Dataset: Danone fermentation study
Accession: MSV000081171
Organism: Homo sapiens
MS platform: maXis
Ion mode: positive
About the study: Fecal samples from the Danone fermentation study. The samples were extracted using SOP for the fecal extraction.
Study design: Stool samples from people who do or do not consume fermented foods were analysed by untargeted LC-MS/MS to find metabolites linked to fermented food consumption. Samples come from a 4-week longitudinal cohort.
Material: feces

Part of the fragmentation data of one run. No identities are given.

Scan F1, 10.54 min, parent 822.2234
#mass	rel. int.
158.968	9
216.922	8
226.951	54
430.907	11
467.307	10
506.279	9
685.440	12
757.518	10
772.177	9
779.286	8
785.514	21
802.895	63
803.218	99
803.554	51
803.774	9
803.890	33
804.241	18
819.783	8
819.901	10
820.250	11
820.558	34
822.226	100

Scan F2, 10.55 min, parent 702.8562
#mass	rel. int.
158.964	26
215.148	9
226.952	100
244.166	14
267.182	17
287.188	11
294.943	9
325.213	10
362.929	31
365.136	18
409.262	12
430.914	94
431.914	12
467.310	10
496.331	12
498.900	17
525.852	9
566.884	17
679.449	15
698.945	18
699.480	24
699.973	10

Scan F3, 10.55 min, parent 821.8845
#mass	rel. int.
158.967	10
226.953	35
362.923	15
365.142	10
430.931	8
447.913	7
555.883	7
706.148	8
706.473	14
785.514	7
786.016	8
786.532	8
790.878	7
802.889	69
803.220	72
803.560	38
803.907	10
818.575	10
820.057	8
820.210	7
820.247	7
821.890	100

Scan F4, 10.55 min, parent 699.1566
#mass	rel. int.
117.089	18
158.965	36
226.949	100
227.957	12
267.183	22
294.934	9
325.892	11
362.930	23
408.262	9
409.268	11
430.912	73
467.307	15
496.327	12
553.362	11
560.514	11
566.912	13
680.467	29
680.966	16
695.490	16
695.712	10
696.489	19
697.576	9

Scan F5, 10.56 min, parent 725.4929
#mass	rel. int.
226.948	14
252.970	5
420.884	4
430.919	4
652.951	5
685.356	9
685.437	88
686.442	31
687.436	5
704.484	5
705.472	6
705.806	14
706.157	88
706.483	100
706.819	36
707.148	27
707.483	8
707.818	7
722.493	4
723.496	9
723.545	4
725.494	19

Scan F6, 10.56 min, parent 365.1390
#mass	rel. int.
90.977	11
158.934	1
158.964	13
162.997	1
226.951	24
227.961	1
243.101	1
363.164	1
363.242	1
365.136	100

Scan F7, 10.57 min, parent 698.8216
#mass	rel. int.
90.978	10
117.091	7
158.963	29
175.137	9
186.122	8
226.953	100
248.170	10
306.199	9
331.217	7
362.923	7
380.245	8
409.271	8
430.916	54
438.292	11
498.897	12
525.871	8
670.457	7
680.460	10
695.225	8
695.478	9
696.458	9
696.804	8

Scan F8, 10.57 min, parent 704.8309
#mass	rel. int.
87.044	11
90.977	16
158.963	33
215.147	9
226.951	100
294.939	14
362.925	37
365.137	22
387.242	13
409.261	22
429.784	9
430.912	59
498.905	29
505.328	9
525.355	9
566.879	11
621.417	10
680.466	13
704.835	25

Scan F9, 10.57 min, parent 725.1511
#mass	rel. int.
158.964	11
184.893	5
226.948	9
273.178	6
335.220	5
337.106	5
680.733	5
685.438	72
686.441	34
687.437	5
704.460	6
705.463	7
705.803	10
706.153	51
706.485	100
706.820	32
707.156	16
707.492	7
721.999	5
722.488	6
722.643	9
725.151	49

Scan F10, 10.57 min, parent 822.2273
#mass	rel. int.
124.947	7
158.965	25
226.950	54
362.917	8
363.931	7
380.929	7
412.967	7
707.155	7
787.217	9
787.874	10
790.860	7
802.890	88
803.225	81
803.550	47
803.888	31
804.222	10
819.386	8
819.522	7
819.890	9
820.234	16
820.542	42
822.226	100

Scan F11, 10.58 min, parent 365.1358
#mass	rel. int.
90.977	18
95.952	1
108.988	1
129.964	1
158.890	1
158.964	18
163.033	1
164.082	1
179.067	1
195.928	1
226.950	28
227.954	3
228.974	1
243.102	2
249.107	1
276.159	1
299.189	1
362.985	1
363.155	1
363.204	1
363.249	1
365.136	100

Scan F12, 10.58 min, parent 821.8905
#mass	rel. int.
158.966	14
226.951	26
248.136	6
430.903	8
447.911	8
706.146	8
706.498	8
759.516	6
767.763	7
786.573	9
802.883	52
803.222	38
803.557	38
803.900	23
804.232	17
805.376	6
817.884	6
818.194	7
818.512	7
819.003	7
819.971	6
821.890	100

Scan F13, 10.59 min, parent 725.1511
#mass	rel. int.
216.919	4
349.146	5
351.230	4
665.708	5
685.315	7
685.437	86
686.445	36
687.436	10
690.636	4
704.965	5
705.988	5
706.032	8
706.154	100
706.485	86
706.824	43
707.154	20
707.384	4
708.226	5
721.505	6
723.474	5
723.587	4
725.148	88

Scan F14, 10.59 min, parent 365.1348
#mass	rel. int.
90.977	10
158.801	1
158.964	13
161.016	1
162.996	1
163.075	1
184.886	1
226.919	1
226.951	16
227.958	1
228.948	1
243.094	2
295.093	1
363.168	1
363.217	1
363.246	1
365.136	100

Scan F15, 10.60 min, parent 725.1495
#mass	rel. int.
158.960	9
216.920	6
226.957	13
266.843	4
352.895	7
362.927	6
681.221	7
685.436	100
686.440	41
687.433	7
705.474	9
705.806	7
706.147	59
706.484	74
706.737	5
706.817	54
707.160	13
707.490	9
709.457	5
721.469	7
722.465	5
725.150	80

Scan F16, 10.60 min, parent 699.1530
#mass	rel. int.
87.043	16
90.977	11
117.093	10
158.963	13
175.133	9
186.129	7
226.951	100
248.164	9
362.930	21
380.242	7
389.254	11
409.269	7
430.913	39
431.921	9
467.310	8
467.813	7
496.333	14
498.903	14
525.369	7
675.453	9
681.721	7
695.741	8

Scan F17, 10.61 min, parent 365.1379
#mass	rel. int.
90.955	1
90.977	12
158.963	9
161.016	1
226.917	1
226.951	21
243.098	1
298.971	1
354.137	1
363.166	1
363.186	1
363.246	1
363.304	1
365.136	100

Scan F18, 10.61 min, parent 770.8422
#mass	rel. int.
90.976	13
158.964	34
226.951	100
265.969	6
298.970	7
362.932	21
380.755	4
430.914	28
498.897	27
564.992	5
566.892	15
634.879	19
685.460	4
702.877	6
725.839	6
733.976	4
744.508	9
744.841	5
750.194	5
767.516	14
768.776	10
769.180	7

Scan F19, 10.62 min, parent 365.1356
#mass	rel. int.
90.977	13
131.860	1
158.963	16
160.968	1
200.002	1
226.894	1
226.950	21
227.953	2
252.875	1
297.988	1
362.962	1
363.239	1
365.136	100

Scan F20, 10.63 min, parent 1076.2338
#mass	rel. int.
158.963	12
200.954	8
226.951	82
252.969	6
268.962	7
284.913	7
337.104	6
362.902	8
362.926	8
430.912	28
566.887	13
634.867	6
702.857	10
770.854	13
838.861	8
929.997	6
1047.740	12
1048.253	13
1048.714	7
1052.724	6
1073.266	7
1076.229	100

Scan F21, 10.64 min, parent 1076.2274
#mass	rel. int.
158.965	9
226.951	47
265.954	3
294.936	4
362.929	9
430.913	11
498.901	4
566.889	7
585.114	3
770.848	18
838.834	4
877.945	3
906.815	4
1047.733	10
1048.215	7
1052.744	4
1053.223	8
1053.738	4
1073.238	4
1073.280	6
1073.756	6
1076.229	100

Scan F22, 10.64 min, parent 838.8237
#mass	rel. int.
158.962	25
163.000	5
226.951	100
227.955	8
294.935	22
298.967	5
299.004	5
362.928	36
430.913	28
431.924	6
498.909	8
566.889	15
634.881	14
702.868	15
703.861	11
706.831	8
821.548	9
821.901	9
835.591	7
835.726	5
835.932	5
837.048	6

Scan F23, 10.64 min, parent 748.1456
#mass	rel. int.
158.964	24
226.953	52
271.000	12
362.932	8
474.935	9
614.962	8
706.144	24
707.153	30
709.378	18
711.380	11
713.479	8
724.816	51
724.931	10
725.023	9
725.153	100
725.495	48
725.826	24
744.483	26
744.832	34
745.148	11
745.524	12
745.845	8

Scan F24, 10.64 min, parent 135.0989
#mass	rel. int.
119.063	27
120.080	39
121.087	100
123.965	68
132.084	23

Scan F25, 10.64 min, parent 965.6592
#mass	rel. int.
158.959	22
216.921	17
226.951	87
227.956	14
288.941	10
355.135	10
634.859	12
711.207	11
779.673	11
787.646	10
921.000	13
921.603	21
931.105	13
931.602	14
942.645	17
943.151	12
961.154	14
961.652	13
962.164	12
962.682	16
963.672	13
965.647	100

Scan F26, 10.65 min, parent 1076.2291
#mass	rel. int.
158.965	5
226.949	48
227.957	4
243.939	7
294.935	4
337.095	4
362.905	6
430.927	8
465.225	3
474.940	4
498.908	5
634.854	8
770.843	8
906.826	6
1030.733	3
1039.707	3
1048.234	7
1052.723	5
1053.233	5
1062.770	3
1073.756	4
1076.228	100

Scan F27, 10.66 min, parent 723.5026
#mass	rel. int.
87.045	8
158.961	7
177.011	7
226.953	37
271.153	10
379.920	7
383.137	8
533.331	9
641.369	7
680.460	9
685.434	100
686.441	18
687.438	7
706.153	22
706.482	21
717.131	7
720.516	7
720.585	7
721.499	24

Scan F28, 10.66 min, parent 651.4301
#mass	rel. int.
90.975	7
158.963	11
226.950	20
243.938	8
299.865	5
337.105	100
337.299	4
338.069	4
338.105	16
339.109	3
394.766	4
429.795	4
447.899	10
646.680	4
647.429	5
647.772	5
648.100	10
648.398	5
648.445	16
649.395	4
649.449	8
649.569	4

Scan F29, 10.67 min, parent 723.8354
#mass	rel. int.
87.043	10
158.963	8
200.958	14
226.951	27
362.938	7
383.269	9
420.886	9
685.433	100
686.439	32
687.434	10
704.460	7
706.150	51
706.478	34
706.813	11
712.471	8
712.785	8
720.471	17
721.450	10
721.514	12
723.837	8

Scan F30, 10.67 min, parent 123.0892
#mass	rel. int.
83.061	8
98.955	3
123.092	100

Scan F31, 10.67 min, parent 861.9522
#mass	rel. int.
90.974	26
158.963	31
200.953	31
226.948	98
409.275	23
430.923	23
447.300	27
475.292	27
498.902	26
557.069	23
728.804	22
857.047	23
858.623	34
858.844	49
859.093	25
859.272	33
859.609	100
859.714	26
859.913	27
859.965	40
860.096	30
860.262	54

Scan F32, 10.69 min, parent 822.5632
#mass	rel. int.
158.965	11
226.949	31
294.929	8
362.922	9
430.907	8
495.322	7
498.897	9
662.927	7
726.985	8
785.502	13
786.510	13
802.880	56
803.223	51
803.559	52
804.236	11
806.212	10
806.366	7
806.555	9
820.337	8
820.564	29
821.046	7
822.561	100

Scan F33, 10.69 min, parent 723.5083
#mass	rel. int.
158.963	9
226.952	45
362.940	10
420.883	9
447.902	9
653.901	7
685.437	100
686.442	44
690.976	7
706.150	26
709.804	13
709.992	10
710.152	14
711.003	12
720.480	16
720.823	9
721.519	15
721.578	8
721.811	8
723.504	17

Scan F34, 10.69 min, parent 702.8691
#mass	rel. int.
87.044	4
90.974	5
157.104	6
158.962	22
163.001	6
177.117	4
226.952	100
294.941	10
362.927	28
365.132	13
409.271	5
430.913	59
495.812	5
498.902	20
505.345	5
566.892	7
583.893	5
634.877	5
698.954	12
699.464	18
699.959	15
700.797	5

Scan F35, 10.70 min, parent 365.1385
#mass	rel. int.
90.977	15
91.980	1
158.964	15
159.967	1
161.020	1
162.996	1
226.822	1
226.867	1
226.951	22
227.956	1
243.102	1
252.880	1
298.977	1
322.982	1
363.163	1
363.243	2
363.316	1
365.138	100

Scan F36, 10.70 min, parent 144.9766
#mass	rel. int.
121.966	100
123.964	2
131.961	11

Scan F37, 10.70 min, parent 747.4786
#mass	rel. int.
158.964	19
184.887	14
200.951	14
226.954	44
290.033	11
540.885	11
706.821	11
709.382	27
717.793	10
724.766	10
724.824	82
725.151	100
725.495	61
725.827	85
726.170	47
726.506	33
726.847	16
744.173	41
744.494	29
744.834	33
745.159	12
745.512	27

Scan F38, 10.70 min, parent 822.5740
#mass	rel. int.
90.978	7
158.953	9
226.954	20
430.907	6
498.894	6
612.463	8
757.120	6
786.027	11
801.917	6
802.515	9
802.889	38
803.085	6
803.230	26
803.566	24
803.892	18
807.567	5
812.320	7
820.571	12
820.880	6
820.967	9
821.050	14
822.567	100

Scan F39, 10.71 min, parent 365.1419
#mass	rel. int.
90.977	15
125.071	1
129.980	1
153.884	1
158.809	1
158.965	18
159.970	1
162.996	1
176.944	1
223.036	1
226.954	22
227.963	1
230.954	1
243.100	1
284.294	1
309.207	1
362.953	1
363.241	2
365.137	100

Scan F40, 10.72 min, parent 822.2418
#mass	rel. int.
158.965	9
226.116	8
226.952	46
362.914	9
430.916	21
437.204	8
495.324	8
728.910	7
735.491	7
781.876	8
792.033	10
802.891	44
803.216	28
803.557	18
804.219	11
806.885	7
807.142	8
819.545	12
819.789	8
820.212	8
820.558	36
822.238	100

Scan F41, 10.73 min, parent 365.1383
#mass	rel. int.
90.977	18
158.964	13
226.950	14
227.961	1
228.958	1
253.883	1
298.989	1
299.113	1
309.131	1
310.348	1
335.816	1
363.176	1
363.246	1
365.136	100

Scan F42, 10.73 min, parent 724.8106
#mass	rel. int.
226.953	8
239.974	3
244.169	3
331.203	2
420.876	3
685.437	41
686.442	20
687.469	3
706.154	13
706.484	10
709.808	3
721.152	3
721.477	4
721.553	3
722.468	3
722.527	2
724.817	100

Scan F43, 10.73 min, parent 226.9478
#mass	rel. int.
90.977	100
144.101	2
158.964	32
159.964	3

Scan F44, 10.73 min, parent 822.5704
#mass	rel. int.
158.962	4
180.965	4
226.954	15
327.052	4
420.875	4
519.273	4
696.261	4
725.834	4
764.538	4
785.515	7
797.546	5
802.883	14
803.221	28
803.329	7
803.560	18
803.896	5
816.145	4
820.252	4
820.550	9
820.944	5
821.059	11
822.568	100

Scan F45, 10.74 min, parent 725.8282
#mass	rel. int.
87.045	2
158.965	1
226.949	3
229.143	2
420.889	2
685.434	21
686.439	11
687.432	2
704.449	2
706.158	5
706.479	6
706.813	4
707.141	3
709.796	1
722.474	2
723.164	3
723.477	3
723.837	3
724.156	1
724.249	2
725.831	100

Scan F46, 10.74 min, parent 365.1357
#mass	rel. int.
90.977	14
135.006	1
158.961	14
159.967	1
162.995	2
226.951	20
227.946	1
228.913	1
243.096	1
285.896	1
363.248	1
365.135	100

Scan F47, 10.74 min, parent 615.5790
#mass	rel. int.
90.977	7
141.041	5
156.078	7
198.081	5
226.949	8
276.956	5
338.107	9
343.112	6
403.282	5
515.315	10
530.966	5
573.374	11
582.398	5
611.838	5
611.899	11
612.388	21
612.558	7
612.864	7
613.075	5
613.440	9
613.558	6
615.580	100

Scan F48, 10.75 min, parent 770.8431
#mass	rel. int.
90.976	10
158.962	28
226.831	4
226.896	6
226.950	100
362.928	33
363.920	6
430.917	33
498.898	24
499.891	6
566.889	20
634.876	19
702.863	5
706.632	33
707.628	8
725.146	5
726.622	4
744.174	5
763.939	5
767.533	6
767.768	5
769.173	5

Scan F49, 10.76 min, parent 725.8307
#mass	rel. int.
164.894	1
226.949	2
393.242	1
420.884	2
592.951	1
685.432	16
686.433	8
687.446	3
706.142	3
706.486	2
706.822	3
723.162	2
723.509	2
723.831	2
724.176	3
725.830	100

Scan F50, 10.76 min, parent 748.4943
#mass	rel. int.
87.042	8
90.975	9
158.960	11
200.954	12
226.951	17
270.982	7
362.933	9
430.908	6
447.908	8
709.373	10
710.385	8
724.815	42
725.148	50
725.495	100
725.832	86
726.169	72
726.247	7
726.495	38
744.830	6
745.155	7
745.587	6
748.498	16

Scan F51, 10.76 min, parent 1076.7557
#mass	rel. int.
158.962	19
189.957	6
226.951	100
230.981	7
270.978	7
328.909	8
362.933	9
430.913	44
438.105	6
498.893	11
605.906	7
702.871	20
770.879	7
861.284	7
892.622	6
967.507	7
1008.849	8
1047.725	11
1049.279	6
1052.718	9
1053.729	16
1072.232	7

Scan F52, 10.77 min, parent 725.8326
#mass	rel. int.
81.031	1
226.950	4
244.984	1
337.102	1
611.298	1
641.435	1
685.438	10
686.445	6
687.430	1
705.128	1
706.151	4
706.500	1
706.824	2
722.498	1
723.180	1
723.502	1
723.734	1
723.851	1
723.994	1
724.181	2
725.832	100

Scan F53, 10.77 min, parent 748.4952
#mass	rel. int.
158.966	11
226.947	14
362.926	7
430.912	8
676.587	10
700.583	6
709.380	8
710.378	6
724.822	28
725.153	21
725.496	93
725.832	100
726.179	52
726.500	25
726.836	16
727.169	7
744.492	5
744.825	7
745.174	10
745.435	5
746.712	8
748.504	15

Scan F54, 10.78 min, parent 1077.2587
#mass	rel. int.
158.962	11
226.952	36
265.961	5
301.212	5
362.925	24
430.905	18
498.912	7
530.924	4
566.875	5
770.854	4
906.835	8
940.302	4
1047.223	5
1047.729	5
1052.706	4
1053.706	5
1073.760	5
1074.210	4
1075.515	4
1075.570	4
1075.720	76
1077.249	100

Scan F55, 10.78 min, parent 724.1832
#mass	rel. int.
90.976	8
226.952	25
649.340	7
667.828	7
680.097	7
685.437	100
686.444	40
687.440	10
699.463	7
706.151	18
706.478	13
706.800	8
709.490	9
720.023	12
721.494	11
722.503	8
724.185	12

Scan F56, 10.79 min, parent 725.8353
#mass	rel. int.
87.046	1
117.094	1
420.893	1
422.883	1
685.437	14
686.440	5
705.443	1
706.142	1
706.479	2
706.816	2
709.470	1
720.316	1
722.434	1
722.557	1
723.306	1
723.531	1
723.839	1
724.184	1
725.833	100

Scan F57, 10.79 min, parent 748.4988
#mass	rel. int.
158.965	5
200.953	8
226.950	25
296.987	5
336.927	5
706.139	5
710.380	5
724.821	19
725.161	13
725.498	100
725.838	61
725.938	5
726.165	56
726.261	6
726.502	22
726.835	5
737.338	4
744.503	9
744.846	18
745.165	14
745.503	15
748.501	6

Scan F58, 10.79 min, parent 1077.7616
#mass	rel. int.
87.042	7
90.977	7
226.951	55
242.922	6
265.962	9
294.937	9
362.927	12
430.913	9
498.911	12
566.886	5
770.857	12
838.874	6
921.697	6
1052.744	6
1054.225	6
1068.419	6
1073.760	6
1074.295	8
1074.503	6
1075.723	37
1076.226	100
1077.749	99

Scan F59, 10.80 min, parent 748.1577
#mass	rel. int.
200.952	7
226.953	23
430.906	7
472.906	7
701.484	8
709.382	10
711.371	8
724.822	18
725.158	19
725.500	100
725.832	84
726.172	77
726.505	21
726.845	15
743.848	6
744.155	9
744.422	7
744.496	24
744.835	34
745.160	21
745.521	10
745.604	7

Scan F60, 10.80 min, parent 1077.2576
#mass	rel. int.
135.006	3
158.963	5
226.951	30
298.974	6
362.927	21
430.912	9
431.913	4
464.845	3
498.900	4
702.864	4
706.608	4
770.844	3
811.914	3
838.850	3
1011.877	3
1047.197	3
1053.239	4
1053.727	4
1054.203	4
1074.803	5
1075.726	43
1077.253	100

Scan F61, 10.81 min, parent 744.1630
#mass	rel. int.
150.130	21
200.951	14
226.956	40
266.980	9
375.810	7
430.913	18
607.007	9
676.585	10
691.800	11
724.814	10
724.926	8
725.358	8
725.498	100
725.775	8
725.838	82
726.173	56
726.503	18
740.495	9
741.491	10
741.988	10
742.512	12
744.155	32

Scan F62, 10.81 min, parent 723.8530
#mass	rel. int.
226.952	16
267.170	10
306.209	10
331.212	15
352.900	11
603.408	10
622.423	10
685.387	19
685.430	100
686.443	44
687.439	8
720.467	23
721.501	23

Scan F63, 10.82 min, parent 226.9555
#mass	rel. int.
90.977	100
91.979	3
158.964	29
